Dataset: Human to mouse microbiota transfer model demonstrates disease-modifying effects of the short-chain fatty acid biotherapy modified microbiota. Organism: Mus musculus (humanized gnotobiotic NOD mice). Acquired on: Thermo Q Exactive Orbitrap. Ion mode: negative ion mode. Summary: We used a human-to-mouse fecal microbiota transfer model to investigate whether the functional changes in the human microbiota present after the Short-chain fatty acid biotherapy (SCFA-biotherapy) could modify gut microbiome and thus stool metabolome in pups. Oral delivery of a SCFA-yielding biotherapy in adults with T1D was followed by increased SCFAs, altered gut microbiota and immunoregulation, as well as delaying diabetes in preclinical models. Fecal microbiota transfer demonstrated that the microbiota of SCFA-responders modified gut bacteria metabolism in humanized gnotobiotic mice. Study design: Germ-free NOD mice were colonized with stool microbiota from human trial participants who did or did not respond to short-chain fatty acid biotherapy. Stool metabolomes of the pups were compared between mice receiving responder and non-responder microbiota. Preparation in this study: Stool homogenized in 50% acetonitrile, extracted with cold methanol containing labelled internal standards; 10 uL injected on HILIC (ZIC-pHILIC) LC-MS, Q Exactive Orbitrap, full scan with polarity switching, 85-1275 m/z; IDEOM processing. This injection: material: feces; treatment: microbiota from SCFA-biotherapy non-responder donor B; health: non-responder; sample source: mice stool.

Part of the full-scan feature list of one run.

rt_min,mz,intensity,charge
11.44,128.0465,4.2e5,-
11.45,204.0871,9.1e5,-
11.45,282.0288,8.9e5,-
11.45,175.0246,7.3e5,-
11.45,329.0856,4.8e5,-
11.45,409.1171,3.9e5,-
11.45,430.0979,3.8e5,-
11.45,188.0927,3.7e5,-
11.47,239.0921,2.8e6,-
11.47,292.1049,2.5e6,-
11.47,171.0520,1.1e6,-
11.47,273.1337,7.1e5,-
11.47,349.1143,4.9e5,-
11.47,187.0246,4.0e5,-
11.47,280.0935,4.0e5,-
11.47,284.0618,3.7e5,-
11.47,342.0774,3.1e5,-
11.48,184.0727,6.2e5,-
11.48,295.0900,3.1e5,-
11.50,232.0823,1.4e6,-
11.50,185.0930,6.5e5,-
11.50,325.1526,4.5e5,-
11.50,368.0813,3.8e5,-
11.50,275.1249,3.7e5,-
11.50,176.0643,3.4e5,-
11.50,355.0666,3.1e5,-
11.51,292.0494,1.2e6,-
11.51,209.0123,1.1e6,-
11.51,267.0497,9.2e5,-
11.51,389.1726,7.6e5,1
11.51,150.0420,6.4e5,-
11.51,169.0176,4.6e5,-
11.51,236.0233,4.0e5,-
11.53,350.1208,1.1e6,-
11.53,199.0247,7.5e5,-
11.53,239.0671,4.4e5,-
11.53,194.0439,3.1e5,-
11.54,336.1061,4.7e5,-
11.54,213.0879,3.2e5,-
11.56,175.0610,3.3e6,-
11.56,186.0768,9.6e5,-
11.56,740.4918,4.3e5,-
11.56,402.1397,4.0e5,-
11.56,316.0875,4.0e5,-
11.56,170.0457,3.8e5,-
11.56,325.0902,3.4e5,-
11.56,238.0950,3.1e5,-
11.57,203.0826,3.1e6,-
11.57,514.3240,2.2e6,1
11.57,216.1133,2.1e6,-
11.57,172.0614,1.8e6,-
11.57,353.0840,6.0e5,-
11.57,386.0918,4.9e5,-
11.57,304.0414,3.3e5,-
11.59,259.1298,1.9e6,1
11.59,313.1047,8.8e5,-
11.59,184.0977,6.4e5,-
11.59,387.1082,4.4e5,-
11.59,360.1287,3.8e5,-
11.59,290.0608,3.7e5,-
11.59,146.9658,3.1e5,-
11.60,256.1665,5.1e5,-
11.60,121.0293,3.9e5,-
11.62,171.0410,1.1e6,-
11.62,198.0882,4.7e5,-
11.62,369.1655,3.9e5,-
11.62,202.1195,3.4e5,-
11.62,314.0716,3.1e5,-
11.63,343.1622,2.2e6,1
11.63,197.0453,1.1e6,-
11.63,414.1389,7.8e5,-
11.63,385.1097,6.2e5,-
11.63,223.0281,4.6e5,-
11.65,275.0890,5.0e5,-
11.65,268.0940,3.4e5,-
11.67,253.0353,2.7e6,1
11.67,410.1312,1.7e6,-
11.67,310.0947,1.3e6,-
11.67,187.1086,1.1e6,-
11.67,276.0484,4.7e5,-
11.67,228.0513,3.7e5,-
11.67,249.1089,3.5e5,-
11.67,365.1406,3.0e5,-
11.68,283.0784,1.5e6,-
11.68,225.0643,4.9e5,-
11.70,190.0121,4.6e5,-
11.70,283.0934,3.4e5,-
11.71,147.0297,1.2e6,-
11.71,193.0715,1.1e6,-
11.71,129.0192,7.2e5,-
11.71,258.1093,6.5e5,-
11.71,263.0228,6.1e5,-
11.71,321.0610,6.0e5,-
11.71,378.1401,4.9e5,-
11.71,320.0777,4.4e5,-
11.71,180.0666,3.6e5,-
11.71,164.0351,3.4e5,-
11.73,167.0348,5.0e5,-
11.73,223.0718,3.4e5,-
11.74,211.0280,1.4e6,-
